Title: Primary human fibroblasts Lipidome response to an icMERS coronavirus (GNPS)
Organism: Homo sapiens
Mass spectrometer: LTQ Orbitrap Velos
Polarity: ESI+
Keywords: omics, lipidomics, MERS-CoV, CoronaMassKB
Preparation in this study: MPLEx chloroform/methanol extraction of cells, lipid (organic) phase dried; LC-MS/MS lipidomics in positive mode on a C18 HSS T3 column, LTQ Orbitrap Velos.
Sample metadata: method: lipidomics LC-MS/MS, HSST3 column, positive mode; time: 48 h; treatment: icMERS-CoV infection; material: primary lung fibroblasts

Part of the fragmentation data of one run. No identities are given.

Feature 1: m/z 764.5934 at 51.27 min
184.082 ... 21.4
577.654 ... 4.1
578.695 ... 4.9
579.655 ... 25.5
580.275 ... 1.3
623.623 ... 100.0
624.511 ... 2.0
706.677 ... 8.9
746.725 ... 2.0

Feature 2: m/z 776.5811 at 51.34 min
184.121 ... 100.0
392.373 ... 1.6
504.559 ... 2.0
512.442 ... 1.8
522.336 ... 1.1
550.476 ... 1.6
577.651 ... 2.8
591.697 ... 30.5
635.662 ... 26.4
717.675 ... 1.6
718.759 ... 1.9
732.988 ... 1.4
733.673 ... 2.2
758.759 ... 5.2
759.654 ... 1.2

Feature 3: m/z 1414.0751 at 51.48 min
706.696 ... 79.8
707.662 ... 100.0
708.646 ... 29.9
720.692 ... 11.1
721.672 ... 13.1
722.693 ... 4.7
792.852 ... 1.4
889.729 ... 4.6
890.731 ... 6.7
891.769 ... 2.5
1354.103 ... 3.7
1355.185 ... 3.4

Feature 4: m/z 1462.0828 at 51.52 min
706.637 ... 85.2
707.572 ... 1.7
718.710 ... 1.8
720.663 ... 11.7
730.768 ... 1.9
731.716 ... 1.5
744.707 ... 2.1
756.660 ... 100.0
757.646 ... 3.4
758.651 ... 1.5
770.710 ... 15.0
791.777 ... 1.2
841.739 ... 1.3
889.714 ... 3.9
939.773 ... 5.9
940.782 ... 1.4
941.802 ... 1.7
1403.203 ... 6.4

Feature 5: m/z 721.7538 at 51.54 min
125.000 ... 2.1
184.073 ... 100.0
185.077 ... 23.2
186.077 ... 19.2
187.081 ... 3.2
198.089 ... 6.6
199.094 ... 1.5
354.373 ... 1.4
368.388 ... 11.0
385.271 ... 2.4
386.275 ... 2.9

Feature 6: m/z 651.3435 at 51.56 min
181.202 ... 1.0
295.294 ... 65.1
322.040 ... 34.1
341.402 ... 1.1
577.665 ... 1.0
591.634 ... 2.1
593.343 ... 1.9
594.486 ... 4.2
595.446 ... 5.1
615.822 ... 1.1
631.929 ... 1.6
632.948 ... 11.9
634.296 ... 100.0
634.986 ... 2.9

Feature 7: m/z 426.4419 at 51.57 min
324.375 ... 1.6
366.393 ... 2.6
368.310 ... 1.3
380.435 ... 1.2
384.470 ... 2.0
390.459 ... 1.4
408.487 ... 100.0
409.476 ... 18.4

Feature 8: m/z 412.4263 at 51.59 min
141.099 ... 2.8
171.156 ... 4.1
224.939 ... 3.8
287.318 ... 2.9
301.197 ... 17.9
314.268 ... 3.6
323.071 ... 3.0
353.370 ... 6.4
354.425 ... 3.0
357.233 ... 2.6
366.387 ... 19.3
376.455 ... 6.5
377.362 ... 3.9
384.339 ... 44.7
393.447 ... 2.3
394.429 ... 100.0
395.420 ... 80.2
403.910 ... 2.6

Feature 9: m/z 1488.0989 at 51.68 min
706.608 ... 81.8
707.621 ... 14.7
708.661 ... 2.5
720.641 ... 13.9
730.701 ... 2.1
732.674 ... 2.9
744.703 ... 4.9
756.674 ... 4.2
757.644 ... 2.3
780.638 ... 13.4
781.685 ... 19.2
782.675 ... 100.0
783.630 ... 2.6
795.727 ... 2.2
796.694 ... 12.8
889.718 ... 4.5
965.792 ... 4.7
1429.344 ... 5.3

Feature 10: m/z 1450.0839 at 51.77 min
706.661 ... 89.8
707.762 ... 2.0
718.620 ... 3.3
720.641 ... 12.6
732.593 ... 3.7
744.645 ... 100.0
745.559 ... 4.3
758.749 ... 13.7
791.788 ... 1.3
829.875 ... 2.1
830.784 ... 1.1
889.768 ... 5.4
927.732 ... 5.8
1391.274 ... 5.8

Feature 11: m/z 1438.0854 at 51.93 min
706.670 ... 90.7
707.645 ... 4.7
720.689 ... 13.5
730.687 ... 2.3
731.832 ... 4.3
732.707 ... 100.0
733.832 ... 2.6
746.690 ... 14.6
791.795 ... 1.5
889.748 ... 5.2
915.776 ... 5.6
1379.185 ... 5.5

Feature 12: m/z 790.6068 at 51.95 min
184.001 ... 7.2
603.666 ... 8.6
604.693 ... 12.3
605.652 ... 100.0
606.555 ... 1.2
649.618 ... 93.1
650.808 ... 1.5
692.640 ... 1.6
731.616 ... 2.9
732.707 ... 12.0
772.844 ... 3.1
773.788 ... 1.3

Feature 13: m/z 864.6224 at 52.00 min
504.528 ... 2.1
522.512 ... 2.6
540.609 ... 28.8
580.291 ... 1.0
598.658 ... 4.2
609.666 ... 5.3
679.650 ... 20.5
702.521 ... 3.6
723.661 ... 1.3
732.672 ... 20.2
733.666 ... 100.0
734.568 ... 1.3
806.724 ... 3.3
832.699 ... 3.8
846.707 ... 4.3
847.791 ... 2.1

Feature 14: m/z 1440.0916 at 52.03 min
706.700 ... 81.7
707.692 ... 91.1
708.686 ... 22.2
720.742 ... 12.1
721.727 ... 13.3
722.724 ... 3.2
732.742 ... 83.8
733.703 ... 100.0
734.693 ... 31.3
746.705 ... 10.0
747.710 ... 16.1
748.664 ... 4.5
889.709 ... 4.1
890.847 ... 6.0
915.801 ... 3.4
916.795 ... 6.8
1380.246 ... 6.6
1381.307 ... 5.4

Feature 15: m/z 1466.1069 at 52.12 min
732.761 ... 94.2
733.679 ... 100.0
734.613 ... 28.2
735.450 ... 1.1
746.697 ... 12.1
747.707 ... 17.1
748.701 ... 3.6
817.731 ... 1.1
818.806 ... 1.6
915.735 ... 4.6
916.760 ... 7.2
917.697 ... 2.1
1406.152 ... 4.2
1407.266 ... 2.9

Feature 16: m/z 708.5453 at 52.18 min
125.000 ... 2.4
184.073 ... 100.0
185.077 ... 23.7
186.078 ... 10.5

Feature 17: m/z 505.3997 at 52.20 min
221.131 ... 3.9
266.291 ... 4.9
267.302 ... 6.0
282.171 ... 3.6
283.150 ... 9.3
337.327 ... 3.5
347.257 ... 4.7
403.450 ... 4.1
421.331 ... 3.7
447.512 ... 9.5
449.542 ... 20.8
473.569 ... 34.0
475.497 ... 33.5
476.555 ... 5.1
477.558 ... 3.8
487.519 ... 100.0
488.440 ... 13.9
497.337 ... 12.9

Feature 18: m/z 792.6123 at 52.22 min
184.046 ... 10.5
185.138 ... 1.2
509.526 ... 1.2
587.751 ... 1.1
605.777 ... 2.8
606.877 ... 2.5
607.706 ... 8.0
609.582 ... 17.3
649.634 ... 1.4
650.683 ... 3.1
651.644 ... 21.8
694.634 ... 1.6
733.589 ... 100.0
734.601 ... 3.7
754.664 ... 1.4
760.662 ... 1.1
774.737 ... 4.7
775.702 ... 1.6

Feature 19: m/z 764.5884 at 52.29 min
91.054 ... 3.2
93.070 ... 2.5
95.086 ... 4.8
105.070 ... 1.8
107.086 ... 1.6
109.101 ... 2.4
117.070 ... 1.5
119.086 ... 2.4
121.101 ... 2.4
125.000 ... 6.4
131.086 ... 2.2
133.101 ... 1.4
135.117 ... 2.1
184.073 ... 100.0
227.200 ... 39.3
255.232 ... 14.5
283.263 ... 42.2
339.289 ... 3.8

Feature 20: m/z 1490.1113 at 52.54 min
706.696 ... 1.9
707.684 ... 2.4
732.699 ... 100.0
733.707 ... 9.4
734.709 ... 2.0
746.722 ... 14.2
747.710 ... 2.0
756.730 ... 9.0
757.752 ... 11.4
758.703 ... 97.6
759.716 ... 2.6
771.762 ... 1.7
772.729 ... 13.8
782.797 ... 2.9
783.802 ... 3.0
915.819 ... 5.9
941.903 ... 6.2
1431.404 ... 7.0

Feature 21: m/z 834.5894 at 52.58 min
184.089 ... 100.0
185.092 ... 29.7
186.073 ... 10.1
309.355 ... 1.4
355.183 ... 3.2
356.235 ... 1.9
357.233 ... 1.8
504.512 ... 1.3
506.543 ... 1.3
569.516 ... 2.2
570.588 ... 1.4
623.727 ... 2.8
627.691 ... 2.3
649.702 ... 9.7
747.670 ... 4.0
775.657 ... 1.8
816.946 ... 3.1
817.745 ... 1.7

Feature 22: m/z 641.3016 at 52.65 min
267.290 ... 55.9
268.140 ... 1.0
340.082 ... 20.9
368.456 ... 2.4
622.637 ... 4.9
624.267 ... 100.0

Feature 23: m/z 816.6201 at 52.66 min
184.044 ... 8.7
184.887 ... 1.3
207.102 ... 1.1
560.358 ... 1.4
629.642 ... 17.5
630.679 ... 14.1
631.672 ... 100.0
633.651 ... 5.1
675.674 ... 6.5
718.783 ... 1.9
756.643 ... 1.3
757.664 ... 26.2
758.763 ... 3.1
798.759 ... 6.6
799.807 ... 5.9

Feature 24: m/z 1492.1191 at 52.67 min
732.735 ... 83.3
733.737 ... 89.7
734.794 ... 19.5
746.748 ... 11.6
747.746 ... 13.4
748.702 ... 3.4
758.747 ... 88.6
759.740 ... 100.0
760.711 ... 26.0
772.711 ... 10.9
773.753 ... 15.9
774.746 ... 4.5
915.823 ... 4.3
916.824 ... 6.3
941.830 ... 5.1
942.784 ... 6.8
1432.298 ... 8.9
1433.371 ... 5.5

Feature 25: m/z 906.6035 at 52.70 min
309.225 ... 13.4
310.366 ... 6.7
341.194 ... 9.3
355.101 ... 20.2
429.152 ... 40.0
649.862 ... 8.6
650.773 ... 16.7
651.627 ... 100.0
754.557 ... 6.6
786.764 ... 8.0
846.676 ... 30.4
847.698 ... 14.3
848.776 ... 11.4
853.737 ... 6.4
871.819 ... 7.1
874.751 ... 17.0
888.839 ... 38.9
889.786 ... 18.2

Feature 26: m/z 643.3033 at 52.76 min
267.219 ... 36.8
268.231 ... 10.7
269.315 ... 14.9
340.065 ... 5.9
341.109 ... 4.3
341.992 ... 14.6
512.723 ... 1.1
624.716 ... 6.6
625.698 ... 18.3
626.353 ... 100.0

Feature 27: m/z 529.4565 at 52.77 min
193.242 ... 5.9
217.278 ... 5.1
220.273 ... 26.5
267.322 ... 4.9
328.389 ... 6.8
413.407 ... 23.2
423.694 ... 4.5
445.544 ... 9.3
453.009 ... 5.7
469.474 ... 8.1
471.332 ... 8.2
473.422 ... 34.7
485.554 ... 7.4
495.653 ... 4.9
501.695 ... 4.4
510.735 ... 29.7
511.621 ... 100.0
512.503 ... 40.7

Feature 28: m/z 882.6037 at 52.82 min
184.045 ... 71.7
256.090 ... 8.3
283.267 ... 5.5
308.077 ... 9.7
625.731 ... 24.6
626.815 ... 27.1
627.767 ... 100.0
628.512 ... 5.5
764.795 ... 6.6
765.728 ... 13.9
767.065 ... 4.0
807.866 ... 10.3
822.882 ... 18.1
823.780 ... 14.4
847.761 ... 3.6
851.122 ... 5.9
864.745 ... 22.6
865.930 ... 8.5

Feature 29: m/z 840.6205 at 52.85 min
184.100 ... 3.0
479.449 ... 1.6
574.640 ... 2.4
585.822 ... 4.0
653.754 ... 5.4
654.869 ... 10.7
655.685 ... 100.0
657.568 ... 1.8
699.664 ... 45.5
709.772 ... 1.9
742.797 ... 2.5
755.720 ... 2.0
780.735 ... 3.8
781.672 ... 2.5
782.790 ... 7.3
808.859 ... 2.3
822.814 ... 5.5
823.846 ... 1.9

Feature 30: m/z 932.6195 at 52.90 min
281.257 ... 7.7
305.220 ... 9.2
308.279 ... 13.5
350.219 ... 7.8
364.424 ... 20.3
383.346 ... 11.9
489.549 ... 8.3
605.666 ... 17.0
636.702 ... 12.1
746.698 ... 100.0
747.718 ... 18.3
791.729 ... 11.1
872.630 ... 8.3
874.747 ... 8.5
896.724 ... 16.2
900.721 ... 35.5
914.686 ... 48.9
915.373 ... 29.6

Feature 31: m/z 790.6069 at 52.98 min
184.087 ... 27.8
185.062 ... 1.1
506.523 ... 2.1
524.383 ... 3.5
603.689 ... 4.4
604.756 ... 6.7
605.689 ... 72.7
606.593 ... 1.8
610.973 ... 2.0
649.652 ... 60.4
650.469 ... 1.5
731.886 ... 5.3
732.702 ... 100.0
733.623 ... 2.3
772.992 ... 1.8
773.836 ... 1.3

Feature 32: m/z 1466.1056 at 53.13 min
706.670 ... 7.1
707.668 ... 8.5
708.651 ... 1.8
732.692 ... 84.6
733.677 ... 100.0
734.647 ... 25.1
746.679 ... 11.4
747.709 ... 15.0
748.706 ... 3.6
758.752 ... 7.9
759.714 ... 10.2
760.705 ... 3.1
773.735 ... 1.8
915.754 ... 4.7
916.821 ... 5.6
917.759 ... 2.4
1406.311 ... 3.8
1407.275 ... 2.5

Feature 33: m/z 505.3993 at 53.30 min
123.101 ... 4.4
151.159 ... 2.2
165.097 ... 5.5
281.174 ... 5.2
282.091 ... 2.5
283.213 ... 4.0
375.463 ... 2.2
417.244 ... 4.3
445.544 ... 3.7
446.480 ... 2.4
448.697 ... 2.0
461.544 ... 2.9
469.656 ... 7.1
475.671 ... 5.3
477.664 ... 3.7
487.586 ... 100.0
488.382 ... 6.0
497.017 ... 7.8

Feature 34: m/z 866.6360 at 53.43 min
96.905 ... 4.2
132.120 ... 3.4
132.125 ... 3.9
184.073 ... 17.2
233.068 ... 100.0
243.787 ... 4.1
330.925 ... 4.2
349.287 ... 4.2
397.226 ... 5.1
403.004 ... 4.8
782.548 ... 6.1

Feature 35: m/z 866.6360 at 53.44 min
233.055 ... 8.3
483.398 ... 9.5
599.509 ... 10.4
611.708 ... 6.4
612.667 ... 11.9
681.796 ... 8.0
682.695 ... 100.0
683.578 ... 8.6
684.728 ... 7.2
726.648 ... 12.3
731.604 ... 5.2
736.730 ... 9.5
769.948 ... 5.6
804.955 ... 5.5
808.923 ... 9.9
809.786 ... 68.8
835.854 ... 36.7
849.773 ... 13.8

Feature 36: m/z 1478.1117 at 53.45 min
718.668 ... 2.2
720.030 ... 4.7
720.684 ... 83.9
721.546 ... 1.2
732.656 ... 6.5
734.681 ... 12.9
746.698 ... 6.8
758.673 ... 100.0
759.705 ... 3.9
760.769 ... 1.7
772.698 ... 14.8
805.704 ... 1.3
843.775 ... 1.2
903.756 ... 5.6
941.788 ... 7.2
942.856 ... 2.2
943.745 ... 1.2
1419.292 ... 5.1

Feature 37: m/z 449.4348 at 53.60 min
197.164 ... 9.0
211.195 ... 12.5
225.222 ... 17.0
239.235 ... 19.8
253.275 ... 21.0
267.275 ... 24.8
281.296 ... 23.7
291.266 ... 11.9
295.301 ... 22.5
309.348 ... 31.0
323.342 ... 28.0
337.390 ... 20.6
351.401 ... 22.8
365.422 ... 28.6
379.445 ... 16.5
393.450 ... 17.2
413.484 ... 9.2
431.520 ... 100.0

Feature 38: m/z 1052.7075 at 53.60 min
95.086 ... 3.7
123.926 ... 2.4
204.229 ... 2.4
269.247 ... 100.0
281.248 ... 11.2
290.215 ... 3.3
297.278 ... 14.5
309.278 ... 88.1
345.043 ... 2.5
372.085 ... 2.6
516.422 ... 2.6
519.688 ... 3.1
578.972 ... 2.5
667.167 ... 3.1
911.253 ... 2.6

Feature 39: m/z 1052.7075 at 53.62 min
269.232 ... 92.5
281.345 ... 18.5
309.335 ... 92.3
353.365 ... 7.5
446.381 ... 10.0
548.747 ... 33.8
566.798 ... 9.7
575.564 ... 14.5
696.700 ... 7.7
728.715 ... 7.9
835.878 ... 8.0
890.804 ... 13.9
894.976 ... 15.0
946.785 ... 10.5
993.193 ... 12.3
1020.970 ... 50.3
1035.026 ... 100.0
1036.048 ... 20.5

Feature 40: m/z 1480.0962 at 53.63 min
720.687 ... 69.8
721.674 ... 83.3
722.672 ... 28.2
732.714 ... 4.1
733.729 ... 5.7
734.771 ... 11.2
735.693 ... 12.3
747.853 ... 4.6
758.686 ... 86.8
759.703 ... 100.0
760.712 ... 29.7
772.733 ... 8.4
773.834 ... 12.9
774.811 ... 5.5
904.908 ... 4.3
942.854 ... 5.5
1420.202 ... 8.8
1421.378 ... 5.4

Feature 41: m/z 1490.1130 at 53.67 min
706.760 ... 1.4
732.665 ... 94.0
733.666 ... 36.4
746.677 ... 13.8
747.650 ... 6.1
758.692 ... 100.0
759.681 ... 44.4
772.682 ... 15.6
773.700 ... 7.0
784.735 ... 2.0
817.821 ... 1.2
843.805 ... 1.2
915.753 ... 4.9
916.749 ... 2.1
941.797 ... 5.5
942.822 ... 2.9
1431.265 ... 3.7
1432.246 ... 3.8

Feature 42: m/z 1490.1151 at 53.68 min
706.688 ... 1.5
732.655 ... 90.1
733.550 ... 2.1
746.720 ... 13.3
758.678 ... 100.0
759.752 ... 2.0
772.719 ... 13.9
784.767 ... 2.3
817.838 ... 1.0
843.740 ... 1.1
882.703 ... 1.1
915.767 ... 5.8
941.719 ... 7.0
1431.225 ... 5.2

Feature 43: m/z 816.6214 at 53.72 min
184.099 ... 9.3
561.709 ... 1.8
562.682 ... 1.4
615.515 ... 1.2
629.756 ... 11.8
630.743 ... 10.5
631.708 ... 100.0
632.513 ... 2.0
636.792 ... 1.1
643.066 ... 1.3
675.672 ... 45.0
676.611 ... 2.6
718.738 ... 3.2
756.738 ... 1.4
757.668 ... 9.9
758.802 ... 20.9
798.857 ... 3.0
799.794 ... 4.8

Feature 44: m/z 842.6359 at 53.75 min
184.024 ... 6.3
233.062 ... 2.3
557.494 ... 2.0
575.450 ... 3.8
655.693 ... 11.4
656.807 ... 16.3
657.713 ... 100.0
658.534 ... 4.8
659.634 ... 3.1
701.707 ... 2.1
744.820 ... 1.2
755.867 ... 1.0
783.095 ... 2.9
783.740 ... 17.3
784.746 ... 6.8
810.826 ... 1.6
824.787 ... 8.0
825.716 ... 1.7

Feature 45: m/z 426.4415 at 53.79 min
207.177 ... 3.3
259.311 ... 37.3
282.306 ... 5.0
297.351 ... 3.3
309.301 ... 4.5
355.811 ... 4.6
356.440 ... 3.7
366.436 ... 14.3
367.243 ... 4.0
368.408 ... 4.8
380.424 ... 3.3
384.748 ... 3.3
391.411 ... 9.7
392.473 ... 7.9
398.418 ... 4.4
408.418 ... 100.0
409.428 ... 97.5
411.489 ... 3.9

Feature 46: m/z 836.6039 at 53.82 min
184.048 ... 100.0
185.032 ... 29.3
186.062 ... 7.9
262.060 ... 4.0
571.545 ... 1.4
625.730 ... 2.4
629.651 ... 2.1
649.601 ... 1.7
651.705 ... 21.1
676.753 ... 1.6
677.643 ... 2.5
678.584 ... 7.0
694.641 ... 1.7
738.798 ... 3.1
748.883 ... 1.4
749.752 ... 4.2
790.786 ... 1.4
818.832 ... 2.5

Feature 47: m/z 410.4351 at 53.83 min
102.140 ... 13.0
111.125 ... 4.0
124.136 ... 3.6
163.187 ... 3.9
171.129 ... 3.7
271.298 ... 3.9
284.351 ... 12.6
300.336 ... 7.3
337.394 ... 3.8
343.368 ... 3.9
355.885 ... 3.6
364.357 ... 3.9
365.449 ... 4.9
366.409 ... 7.9
367.658 ... 5.2
375.408 ... 5.5
391.469 ... 37.3
392.470 ... 100.0

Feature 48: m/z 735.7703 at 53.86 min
95.085 ... 1.2
125.000 ... 2.6
168.119 ... 1.4
184.073 ... 100.0
185.077 ... 30.7
186.077 ... 27.3
187.081 ... 5.9
230.941 ... 1.4
320.990 ... 1.4
345.010 ... 1.4
368.388 ... 92.7
369.391 ... 94.4
369.436 ... 1.3
373.425 ... 1.7
387.290 ... 3.2
413.903 ... 1.7
415.043 ... 1.7

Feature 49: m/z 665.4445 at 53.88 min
123.117 ... 6.5
133.085 ... 6.5
136.900 ... 4.6
184.073 ... 100.0
185.077 ... 10.0
309.278 ... 50.4
310.282 ... 8.1
315.860 ... 5.1
324.128 ... 5.7
339.002 ... 5.0
352.394 ... 7.7
371.046 ... 17.7
446.061 ... 5.3
489.999 ... 5.3
495.230 ... 5.2
496.264 ... 5.7
497.280 ... 12.4
553.281 ... 8.6

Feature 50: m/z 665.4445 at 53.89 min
184.169 ... 37.5
309.297 ... 30.2
310.331 ... 10.6
371.130 ... 9.9
524.569 ... 14.1
552.377 ... 8.6
553.520 ... 9.5
605.721 ... 8.9
606.893 ... 10.7
607.626 ... 19.6
608.574 ... 45.4
609.501 ... 100.0
610.576 ... 9.4
629.660 ... 8.6
630.735 ... 36.8
647.026 ... 44.2
647.712 ... 74.2
648.718 ... 27.6

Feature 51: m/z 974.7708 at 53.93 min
102.865 ... 1.6
106.905 ... 1.8
184.074 ... 2.3
317.396 ... 1.4
367.099 ... 1.6
368.388 ... 9.9
383.141 ... 2.6
439.203 ... 36.4
495.265 ... 100.0
516.580 ... 1.5
551.327 ... 53.5
562.237 ... 1.6
607.389 ... 10.4
652.964 ... 1.6
663.533 ... 1.5
664.597 ... 1.5
689.835 ... 1.5
717.970 ... 1.4

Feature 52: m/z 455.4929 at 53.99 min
187.082 ... 10.3
201.212 ... 1.2
203.176 ... 2.9
218.194 ... 1.9
329.229 ... 1.7
333.775 ... 1.3
339.399 ... 1.7
343.426 ... 1.8
395.455 ... 100.0
396.401 ... 2.0
397.367 ... 4.6
399.337 ... 6.7
408.903 ... 1.8
413.499 ... 2.6
420.482 ... 19.4
423.380 ... 2.1
437.434 ... 25.0
438.417 ... 24.5

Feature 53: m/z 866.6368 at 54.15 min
184.078 ... 5.8
478.495 ... 3.9
553.790 ... 2.9
600.621 ... 4.1
610.876 ... 9.6
611.754 ... 32.6
681.706 ... 100.0
683.609 ... 4.8
725.725 ... 10.0
734.909 ... 3.6
735.825 ... 6.4
749.720 ... 3.8
806.734 ... 3.9
808.850 ... 8.4
834.888 ... 6.4
848.820 ... 12.2
849.763 ... 6.0
857.865 ... 2.9

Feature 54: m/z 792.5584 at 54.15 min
184.091 ... 31.4
185.160 ... 2.3
605.803 ... 9.6
606.713 ... 12.1
607.680 ... 67.7
608.560 ... 1.2
649.786 ... 1.9
651.654 ... 100.0
652.526 ... 2.2
733.734 ... 1.5
774.826 ... 1.5

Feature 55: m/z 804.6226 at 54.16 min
125.000 ... 3.5
146.982 ... 19.9
179.982 ... 4.6
184.073 ... 100.0
193.037 ... 5.2
313.274 ... 3.3
489.237 ... 1.6
599.503 ... 4.7
621.484 ... 26.6
745.474 ... 2.7

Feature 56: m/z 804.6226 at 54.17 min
184.051 ... 12.1
549.690 ... 1.1
605.705 ... 9.2
612.654 ... 2.4
619.703 ... 3.2
621.659 ... 14.6
624.782 ... 1.6
649.718 ... 2.2
663.583 ... 16.3
681.741 ... 2.2
745.614 ... 100.0
746.826 ... 2.6
760.564 ... 2.0
761.618 ... 31.8
762.603 ... 1.1
768.993 ... 1.3
786.807 ... 5.2
787.787 ... 2.4

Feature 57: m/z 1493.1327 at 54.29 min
732.712 ... 1.5
733.727 ... 2.9
734.702 ... 1.9
746.717 ... 100.0
747.694 ... 42.4
748.680 ... 1.1
758.832 ... 2.0
759.746 ... 2.9
760.732 ... 17.3
761.722 ... 6.1
831.940 ... 1.3
929.761 ... 6.5
930.817 ... 2.8
1433.332 ... 2.1
1434.342 ... 2.3

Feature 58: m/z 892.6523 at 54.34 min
550.742 ... 9.3
625.586 ... 9.7
626.709 ... 11.6
637.554 ... 24.1
647.717 ... 8.3
707.748 ... 91.7
746.910 ... 21.6
747.788 ... 94.7
759.619 ... 9.5
760.780 ... 15.9
761.818 ... 85.0
771.646 ... 8.4
807.716 ... 16.6
833.428 ... 15.6
834.687 ... 61.7
860.686 ... 33.6
874.851 ... 100.0
875.770 ... 23.1

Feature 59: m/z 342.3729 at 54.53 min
100.059 ... 3.0
109.131 ... 5.0
140.164 ... 3.4
148.101 ... 3.8
231.272 ... 6.5
243.228 ... 5.0
244.262 ... 7.4
254.724 ... 8.5
264.308 ... 12.2
279.233 ... 3.8
283.284 ... 6.9
285.321 ... 3.4
289.295 ... 6.9
298.293 ... 15.5
300.362 ... 8.1
307.330 ... 10.3
325.305 ... 100.0
326.155 ... 4.4

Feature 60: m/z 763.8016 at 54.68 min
95.086 ... 1.1
109.101 ... 1.4
114.001 ... 1.1
125.000 ... 2.1
162.808 ... 1.2
162.955 ... 1.8
164.008 ... 2.5
184.073 ... 100.0
185.077 ... 15.0
186.077 ... 5.8
270.333 ... 1.2
382.404 ... 82.8
387.288 ... 3.1
388.292 ... 4.1
578.519 ... 4.5
623.499 ... 2.7
624.176 ... 1.3
681.691 ... 1.1

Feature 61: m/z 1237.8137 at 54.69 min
742.688 ... 26.1
773.585 ... 29.5
794.689 ... 26.3
829.541 ... 33.6
830.683 ... 66.1
886.635 ... 23.3
930.793 ... 48.1
931.903 ... 23.3
992.119 ... 25.3
996.685 ... 100.0
1034.758 ... 29.8
1052.870 ... 41.8
1108.947 ... 36.4
1130.358 ... 23.5
1164.162 ... 27.6
1179.910 ... 21.2
1185.965 ... 61.6
1220.213 ... 41.0

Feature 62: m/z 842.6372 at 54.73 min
182.094 ... 5.5
184.073 ... 100.0
207.052 ... 17.8
217.240 ... 4.8
217.256 ... 4.9
227.202 ... 14.4
255.231 ... 11.9
281.247 ... 6.5
283.264 ... 6.0
331.944 ... 5.2
383.404 ... 14.9
471.765 ... 4.6
488.113 ... 5.0
594.394 ... 4.6
657.582 ... 7.3
659.494 ... 16.1
677.914 ... 5.1
753.529 ... 5.3

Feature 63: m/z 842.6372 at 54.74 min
207.081 ... 2.3
227.200 ... 5.1
283.336 ... 2.5
576.632 ... 6.2
587.649 ... 5.4
655.681 ... 6.9
656.719 ... 8.9
657.700 ... 100.0
658.534 ... 4.8
659.694 ... 2.7
701.730 ... 66.1
702.562 ... 2.1
766.668 ... 2.4
782.648 ... 2.9
783.676 ... 25.1
784.731 ... 14.4
810.741 ... 12.1
824.935 ... 12.2

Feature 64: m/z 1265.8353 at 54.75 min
292.215 ... 7.9
309.339 ... 100.0
310.318 ... 42.3
364.348 ... 6.6
371.346 ... 8.0
614.569 ... 9.1
628.691 ... 6.7
673.603 ... 8.2
723.718 ... 12.1
855.690 ... 8.4
885.062 ... 6.2
940.134 ... 8.0
1012.921 ... 10.8
1037.869 ... 16.3
1068.559 ... 6.5
1190.193 ... 11.6
1205.934 ... 15.3
1248.512 ... 35.0

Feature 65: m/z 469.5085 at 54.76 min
106.901 ... 11.2
115.857 ... 9.6
213.131 ... 11.1
266.735 ... 11.5
329.172 ... 100.0
330.178 ... 13.6
368.370 ... 10.9
382.233 ... 12.4
391.123 ... 11.9
451.471 ... 23.7

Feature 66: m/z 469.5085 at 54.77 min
213.053 ... 5.1
259.056 ... 4.0
283.291 ... 5.6
301.230 ... 2.7
329.281 ... 11.6
356.329 ... 2.8
385.347 ... 3.3
399.486 ... 3.7
409.480 ... 4.3
411.455 ... 8.8
423.416 ... 7.4
424.447 ... 5.8
433.462 ... 2.8
450.696 ... 8.7
452.476 ... 100.0
453.422 ... 9.2
461.325 ... 6.2

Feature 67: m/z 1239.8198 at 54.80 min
611.570 ... 19.5
627.637 ... 55.4
654.024 ... 20.4
775.621 ... 35.1
777.827 ... 22.7
887.794 ... 24.0
937.087 ... 25.7
949.087 ... 18.4
997.879 ... 100.0
1018.661 ... 26.7
1111.892 ... 29.7
1136.401 ... 20.8
1163.989 ... 23.2
1180.286 ... 88.5
1204.002 ... 21.2
1207.992 ... 33.2
1222.042 ... 92.8
1222.706 ... 25.2

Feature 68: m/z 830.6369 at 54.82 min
95.085 ... 1.9
123.117 ... 1.2
125.000 ... 1.9
131.086 ... 1.1
146.981 ... 59.6
148.112 ... 1.4
162.956 ... 1.5
184.073 ... 38.9
246.088 ... 42.1
247.092 ... 20.3
248.094 ... 4.8
339.288 ... 1.3
341.304 ... 3.7
487.222 ... 2.0
625.517 ... 19.2
647.499 ... 100.0
771.489 ... 12.2

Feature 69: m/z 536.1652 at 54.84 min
147.066 ... 3.0
149.045 ... 63.2
167.055 ... 20.2
221.084 ... 11.8
223.063 ... 8.4
225.043 ... 9.2
239.095 ... 7.7
281.051 ... 58.8
283.030 ... 2.5
285.010 ... 1.5
299.062 ... 100.0
324.986 ... 1.3
326.965 ... 7.2
341.018 ... 6.9
344.976 ... 34.7
355.069 ... 2.7
359.028 ... 13.6
415.036 ... 15.2

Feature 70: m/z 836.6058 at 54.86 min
184.051 ... 100.0
185.023 ... 28.8
186.031 ... 9.6
227.198 ... 38.6
255.221 ... 20.9
283.276 ... 28.6
311.302 ... 90.3
565.541 ... 2.9
649.641 ... 5.3
651.675 ... 33.0
653.712 ... 2.6
677.700 ... 2.5
678.633 ... 5.3
776.819 ... 3.6
777.734 ... 3.8
778.860 ... 3.0
818.891 ... 5.7
819.918 ... 3.7

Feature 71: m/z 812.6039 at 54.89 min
184.085 ... 100.0
185.064 ... 26.6
186.077 ... 8.7
208.046 ... 3.6
546.493 ... 1.0
605.768 ... 4.2
627.681 ... 17.5
714.717 ... 3.4
725.618 ... 5.2
752.723 ... 1.7
753.641 ... 10.7
794.947 ... 1.1
795.842 ... 1.1

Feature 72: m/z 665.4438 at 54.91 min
184.056 ... 17.4
309.306 ... 7.9
524.570 ... 6.2
535.639 ... 5.9
553.591 ... 10.6
577.699 ... 6.8
591.554 ... 8.1
605.621 ... 8.3
606.691 ... 8.4
607.778 ... 26.7
608.535 ... 29.6
609.517 ... 100.0
628.813 ... 6.0
629.695 ... 9.6
630.655 ... 21.2
646.802 ... 36.6
647.718 ... 77.9
648.773 ... 27.6

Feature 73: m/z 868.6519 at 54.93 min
262.072 ... 23.1
307.282 ... 61.5
337.392 ... 10.7
612.643 ... 15.4
613.706 ... 82.2
627.727 ... 20.4
682.947 ... 13.5
683.783 ... 100.0
727.668 ... 43.0
766.757 ... 9.2
808.612 ... 76.2
809.695 ... 68.9
810.830 ... 87.5
819.795 ... 14.6
836.760 ... 10.9
849.702 ... 14.6
850.919 ... 85.1
851.777 ... 19.7

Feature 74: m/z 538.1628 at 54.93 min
281.098 ... 7.5
282.097 ... 4.1
283.100 ... 8.9
504.395 ... 3.6
505.202 ... 32.9
519.576 ... 1.9
521.128 ... 100.0
521.951 ... 1.6
